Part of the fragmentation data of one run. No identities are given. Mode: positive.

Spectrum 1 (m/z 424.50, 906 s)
Large (> 30 %): m/z 409.163, 387.179, 357.277, 410.167, 105.069, 121.064, 415.281
Medium (10–30 %): m/z 267.120, 419.237, 411.150, 414.304, 388.181, 285.130, 421.209

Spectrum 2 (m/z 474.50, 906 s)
Large (> 30 %): m/z 341.013, 453.164, 458.350, 429.084, 445.118, 462.140
Medium (10–30 %): m/z 446.125, 459.337, 343.020, 447.120, 454.169, 463.271, 457.194, 465.272

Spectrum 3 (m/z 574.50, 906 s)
Large (> 30 %): m/z 569.204, 553.284, 551.284, 567.158, 559.321, 561.317, 564.333, 565.248, 571.332, 563.221, 563.334, 572.357, 554.294, 365.302

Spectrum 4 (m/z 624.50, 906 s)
Large (> 30 %): m/z 610.181, 355.069, 611.184, 612.182, 613.322, 356.070, 359.294, 377.307, 413.332
Medium (10–30 %): m/z 395.310, 613.187, 221.084, 601.172, 357.065

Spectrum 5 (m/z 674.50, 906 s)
Large (> 30 %): m/z 651.320, 660.364, 657.344, 663.383, 661.413, 429.089, 667.297, 341.019, 659.368, 652.368, 670.409, 665.264, 355.066, 669.334

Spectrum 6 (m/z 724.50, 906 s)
Large (> 30 %): m/z 701.362, 708.406, 425.134, 722.410, 712.347, 703.231, 409.158, 715.319, 703.569, 713.425, 702.386, 706.320, 184.069, 720.386

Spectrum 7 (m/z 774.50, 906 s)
Large (> 30 %): m/z 409.165, 759.216, 774.504, 758.212, 763.370, 759.467, 760.225, 772.544, 769.495, 753.376, 767.430, 757.290, 755.427, 772.383

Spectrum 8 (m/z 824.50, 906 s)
Large (> 30 %): m/z 816.552, 818.476, 120.080, 805.429, 807.420, 815.434, 425.142, 816.427, 802.410, 808.461, 803.369, 813.466, 809.426, 813.268

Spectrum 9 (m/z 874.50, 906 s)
Large (> 30 %): m/z 860.586, 416.216, 859.267, 859.478, 858.482, 861.599, 871.409, 120.081, 863.410, 136.074, 702.351, 872.805, 869.482
Medium (10–30 %): m/z 870.713

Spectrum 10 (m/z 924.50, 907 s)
Large (> 30 %): m/z 416.216, 921.519, 120.080, 920.496, 922.007, 914.287, 136.075, 909.444, 248.124, 914.410, 904.621, 702.344, 910.475, 897.463

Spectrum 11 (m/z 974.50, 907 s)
Large (> 30 %): m/z 416.212, 969.577, 702.343, 248.128, 120.081, 288.158, 970.403, 967.509, 963.093, 953.213
Medium (10–30 %): m/z 136.077, 963.858, 398.205, 964.168

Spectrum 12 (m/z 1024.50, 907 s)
Large (> 30 %): m/z 416.215, 1008.529, 288.155, 120.082, 248.125
Medium (10–30 %): m/z 1012.508, 398.206, 815.407, 975.095, 702.342, 1014.175, 1006.918

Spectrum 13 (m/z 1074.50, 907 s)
Large (> 30 %): m/z 416.212, 702.338, 288.158, 1063.562, 1064.599, 1053.977, 1067.690
Medium (10–30 %): m/z 1052.656, 556.267, 1062.051, 1053.814, 1067.020, 685.361, 417.210

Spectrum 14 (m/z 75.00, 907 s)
Large (> 30 %): m/z 59.050
Medium (10–30 %): m/z 69.045, 60.080, 60.049
Small (≤ 10 %): m/z 56.048, 61.027, 72.081, 53.002, 53.038, 58.062, 70.067

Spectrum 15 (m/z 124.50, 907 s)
Large (> 30 %): m/z 118.086, 58.065, 59.050
Medium (10–30 %): m/z 59.074, 122.094, 72.081, 121.026, 73.064, 65.038, 70.064, 91.054, 108.082
Small (≤ 10 %): m/z 119.089, 67.052

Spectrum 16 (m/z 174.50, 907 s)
Large (> 30 %): m/z 158.153, 149.023, 135.044, 133.065, 93.067, 163.038
Medium (10–30 %): m/z 163.120, 128.060, 151.126, 170.097, 107.046, 84.961, 162.111, 117.065

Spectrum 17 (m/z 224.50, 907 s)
Large (> 30 %): m/z 205.160, 149.023, 220.182
Medium (10–30 %): m/z 159.066, 222.113, 158.026, 177.056, 211.163, 81.070, 93.071, 145.101, 219.176, 95.085, 179.084

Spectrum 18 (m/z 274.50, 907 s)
Large (> 30 %): m/z 149.024
Medium (10–30 %): m/z 256.302, 150.029
Small (≤ 10 %): m/z 205.087, 121.029

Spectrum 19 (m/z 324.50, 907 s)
Large (> 30 %): m/z 314.342, 312.330, 277.220, 237.111, 209.118, 313.336, 311.180
Medium (10–30 %): m/z 278.222, 315.344, 255.126, 311.211, 321.134, 112.896, 317.113

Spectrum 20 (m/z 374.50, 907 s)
Large (> 30 %): m/z 351.193, 105.069, 357.276, 149.023, 355.070, 367.193, 353.211, 365.168, 358.283, 354.238
Medium (10–30 %): m/z 352.197, 259.170, 193.120, 266.997

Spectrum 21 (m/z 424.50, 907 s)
Large (> 30 %): m/z 409.159, 387.179, 267.120, 357.277, 105.068, 415.282, 341.192, 410.161
Medium (10–30 %): m/z 419.236, 121.064, 416.302, 388.183, 285.133, 119.084

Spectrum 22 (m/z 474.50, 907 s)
Large (> 30 %): m/z 341.017, 445.122, 453.175, 429.093, 458.352, 342.019
Medium (10–30 %): m/z 369.122, 446.124, 465.318, 221.085, 455.175, 430.096, 147.065, 447.119

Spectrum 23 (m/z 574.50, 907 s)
Large (> 30 %): m/z 551.226, 569.199, 556.375, 561.316, 567.166, 564.346, 563.320, 566.357, 570.205, 555.264, 570.374, 560.201, 552.207, 559.309

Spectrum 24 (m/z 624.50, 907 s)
Large (> 30 %): m/z 610.180, 611.181, 355.067, 613.304, 612.182, 615.308
Medium (10–30 %): m/z 377.304, 611.328, 413.329, 607.352, 601.170, 605.326, 616.333, 613.187

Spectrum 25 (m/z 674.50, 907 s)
Large (> 30 %): m/z 657.332, 429.091, 663.370, 669.274, 662.402, 661.393, 665.271, 341.019, 654.351, 658.430, 651.310, 666.436, 664.383, 655.274

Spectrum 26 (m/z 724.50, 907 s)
Large (> 30 %): m/z 425.143, 705.428, 710.460, 722.438, 701.367, 409.164, 708.417, 713.281, 710.335, 706.408, 715.370, 703.416, 184.077, 721.374

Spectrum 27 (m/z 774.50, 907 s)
Large (> 30 %): m/z 409.160, 772.555, 758.218, 760.210, 768.510, 763.319, 759.214, 765.519, 750.454, 758.354, 759.265, 764.532, 751.372, 770.516

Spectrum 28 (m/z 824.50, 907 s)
Large (> 30 %): m/z 816.580, 821.546, 819.606, 809.292, 817.555, 425.140, 120.080, 409.163, 809.124, 816.424, 807.395, 136.078, 806.795, 806.351

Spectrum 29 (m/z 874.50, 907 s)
Large (> 30 %): m/z 860.598, 416.213, 856.549, 136.074, 120.082, 579.536, 863.042, 852.460, 864.510, 859.455, 855.505, 859.347, 860.271, 862.592

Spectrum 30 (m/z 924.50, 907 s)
Large (> 30 %): m/z 416.218, 120.081, 913.510, 904.639, 909.223, 917.574, 136.077, 911.438, 922.010, 915.497, 914.241, 916.003, 815.431, 248.127

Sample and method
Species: Homo sapiens
Mass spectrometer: TripleTOF 5600+
Sample: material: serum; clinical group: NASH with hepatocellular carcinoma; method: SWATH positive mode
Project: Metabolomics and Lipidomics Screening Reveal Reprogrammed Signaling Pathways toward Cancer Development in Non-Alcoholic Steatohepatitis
